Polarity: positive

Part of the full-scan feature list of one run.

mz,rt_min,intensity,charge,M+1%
507.465,16.66,1.3e1,-,-
338.343,16.67,4.5e1,-,-
565.542,16.67,3.6e1,-,-
261.142,16.67,3.5e1,-,-
619.601,16.67,3.4e1,-,-
510.509,16.67,3.2e1,-,-
601.531,16.67,2.8e1,-,-
429.322,16.67,2.6e1,-,-
550.534,16.68,5.0e1,-,-
630.598,16.68,3.3e1,-,-
663.673,16.68,3.0e1,-,-
728.695,16.68,1.9e1,-,-
542.564,16.68,1.7e1,-,-
438.374,16.68,1.2e1,-,-
182.190,16.68,4.9e1,-,-
519.457,16.68,2.4e1,-,-
614.560,16.69,3.3e1,-,-
638.666,16.69,3.1e1,-,-
730.727,16.69,1.9e1,-,-
384.342,16.69,1.4e1,-,-
622.629,16.70,5.3e1,-,-
660.646,16.70,4.2e1,-,-
661.643,16.70,3.2e1,-,-
102.086,16.70,3.1e1,-,-
509.495,16.70,2.0e1,-,-
538.538,16.71,5.2e1,-,-
182.193,16.71,4.6e1,-,-
102.129,16.71,2.9e1,-,-
520.487,16.71,2.9e1,-,-
528.555,16.71,2.3e1,-,-
512.525,16.71,2.2e1,-,-
521.485,16.71,1.9e1,-,-
689.559,16.71,1.4e1,-,-
563.529,16.72,4.4e1,-,-
704.704,16.72,2.8e1,-,-
129.990,16.72,1.8e1,-,-
527.427,16.72,1.6e1,-,-
105.952,16.72,1.3e1,-,-
481.448,16.72,8.1e0,-,-
593.581,16.73,4.9e1,-,-
658.607,16.73,4.8e1,-,-
548.509,16.73,4.8e1,-,-
650.650,16.73,4.7e1,-,-
690.678,16.73,3.4e1,-,-
672.642,16.73,3.3e1,-,-
551.531,16.73,3.3e1,-,-
680.698,16.73,2.7e1,-,-
512.516,16.73,2.6e1,-,-
693.695,16.73,2.4e1,-,-
506.474,16.73,2.4e1,-,-
653.669,16.73,2.2e1,-,-
531.371,16.73,1.6e1,-,-
496.487,16.73,3.1e1,-,-
508.485,16.73,3.0e1,-,-
341.264,16.73,2.0e1,-,-
562.536,16.74,5.1e1,-,-
406.335,16.74,3.9e1,-,-
534.493,16.74,3.6e1,-,-
591.567,16.74,3.3e1,-,-
560.513,16.74,3.1e1,-,-
589.528,16.74,3.0e1,-,-
327.246,16.74,2.1e1,-,-
611.538,16.74,1.4e1,-,-
616.579,16.75,4.4e1,-,-
539.537,16.75,3.1e1,-,-
572.504,16.75,3.0e1,-,-
545.484,16.75,2.1e1,-,-
613.559,16.75,2.0e1,-,-
491.414,16.75,1.6e1,-,-
574.528,16.76,3.9e1,-,-
385.296,16.76,3.3e1,-,-
661.625,16.76,2.6e1,-,-
670.627,16.76,2.5e1,-,-
511.501,16.76,1.7e1,-,-
543.466,16.76,1.4e1,-,-
684.636,16.77,3.0e1,-,-
628.572,16.77,3.0e1,-,-
217.102,16.77,2.4e1,-,-
443.332,16.78,3.1e1,-,-
541.560,16.78,2.3e1,-,-
804.558,16.78,1.1e1,-,-
565.548,16.79,4.1e1,-,-
652.663,16.79,4.0e1,-,-
548.522,16.79,3.8e1,-,-
358.269,16.79,9.1e0,-,-
499.415,16.79,1.8e1,-,-
124.085,16.79,1.3e1,-,-
687.667,16.79,1.3e1,-,-
650.664,16.80,5.3e1,-,-
338.343,16.80,4.4e1,-,-
674.656,16.80,4.0e1,-,-
567.569,16.80,3.8e1,-,-
445.320,16.80,3.5e1,-,-
686.647,16.80,2.4e1,-,-
558.489,16.80,2.4e1,-,-
436.343,16.80,1.6e1,-,-
577.402,16.80,1.5e1,-,-
215.131,16.80,1.2e1,-,-
576.547,16.81,5.4e1,-,-
483.464,16.81,1.4e1,-,-
714.687,16.81,1.4e1,-,-
660.633,16.82,5.1e1,-,-
664.675,16.82,4.1e1,-,-
567.555,16.82,3.7e1,-,-
443.339,16.82,3.3e1,-,-
745.575,16.82,1.0e1,-,-
610.628,16.83,5.4e1,-,-
644.610,16.83,4.4e1,-,-
561.508,16.83,3.4e1,-,-
399.307,16.83,3.4e1,-,-
704.701,16.83,3.1e1,-,-
643.589,16.83,2.1e1,-,-
429.319,16.83,2.0e1,-,-
569.470,16.83,1.3e1,-,-
720.537,16.83,1.2e1,-,-
648.641,16.84,5.3e1,-,-
595.600,16.84,5.0e1,-,-
621.613,16.84,4.8e1,-,-
510.489,16.84,3.7e1,-,-
539.162,16.84,3.1e1,-,-
512.522,16.84,2.7e1,-,-
506.460,16.84,2.3e1,-,-
550.529,16.84,4.9e1,-,-
406.323,16.84,3.7e1,-,-
385.290,16.84,3.4e1,-,-
698.667,16.84,2.0e1,-,-
341.271,16.84,1.9e1,-,-
423.257,16.84,1.4e1,-,-
478.422,16.84,1.4e1,-,-
461.382,16.84,9.3e0,-,-
664.664,16.85,4.6e1,-,-
605.575,16.85,4.2e1,-,-
666.692,16.85,3.1e1,-,-
598.514,16.85,2.6e1,-,-
506.471,16.85,2.4e1,-,-
545.463,16.85,2.2e1,-,-
669.613,16.85,2.1e1,-,-
551.182,16.85,2.0e1,-,-
593.581,16.86,4.1e1,-,-
614.539,16.86,3.1e1,-,-
518.460,16.86,2.2e1,-,-
538.529,16.87,5.3e1,-,-
607.595,16.87,3.7e1,-,-
573.510,16.87,3.4e1,-,-
508.486,16.87,2.9e1,-,-
708.503,16.87,2.2e1,-,-
540.162,16.87,2.1e1,-,-
484.482,16.87,1.8e1,-,-
487.358,16.88,3.1e1,-,-
523.499,16.88,3.0e1,-,-
696.632,16.88,2.1e1,-,-
530.453,16.88,1.5e1,-,-
541.433,16.88,1.5e1,-,-
638.651,16.89,4.7e1,-,-
182.192,16.89,4.4e1,-,-
690.679,16.89,3.7e1,1,48
546.493,16.89,3.5e1,-,-
535.499,16.89,3.3e1,-,-
632.602,16.90,5.4e1,-,-
616.570,16.90,4.9e1,-,-
498.498,16.90,2.3e1,-,-
541.549,16.90,2.2e1,-,-
692.526,16.90,1.2e1,-,-
644.602,16.90,4.4e1,-,-
619.600,16.90,3.7e1,-,-
539.527,16.90,3.6e1,-,-
647.627,16.90,3.5e1,-,-
534.493,16.90,3.4e1,-,-
217.104,16.90,2.9e1,-,-
668.621,16.90,2.4e1,-,-
485.370,16.90,2.1e1,-,-
454.400,16.90,1.5e1,-,-
503.440,16.90,1.4e1,-,-
452.412,16.90,1.3e1,-,-
588.542,16.91,5.2e1,-,-
536.514,16.91,4.7e1,-,-
692.709,16.91,2.9e1,-,-
665.678,16.91,2.8e1,-,-
548.515,16.92,4.8e1,-,-
595.591,16.92,3.8e1,-,-
719.553,16.92,2.1e1,-,-
513.518,16.92,1.2e1,-,-
513.407,16.92,1.2e1,-,-
182.188,16.93,5.2e1,-,-
609.615,16.93,4.3e1,-,-
601.544,16.93,4.2e1,-,-
635.624,16.93,3.9e1,-,-
533.480,16.93,1.9e1,-,-
470.471,16.93,1.7e1,-,-
550.537,16.94,5.0e1,-,-
526.533,16.94,4.8e1,-,-
579.561,16.94,4.2e1,-,-
393.304,16.94,4.2e1,-,-
560.520,16.94,3.2e1,-,-
549.501,16.94,2.8e1,-,-
533.355,16.94,1.6e1,-,-
261.133,16.94,1.4e1,-,-
551.534,16.95,4.2e1,-,-
546.511,16.95,3.3e1,-,-
525.515,16.95,3.0e1,-,-
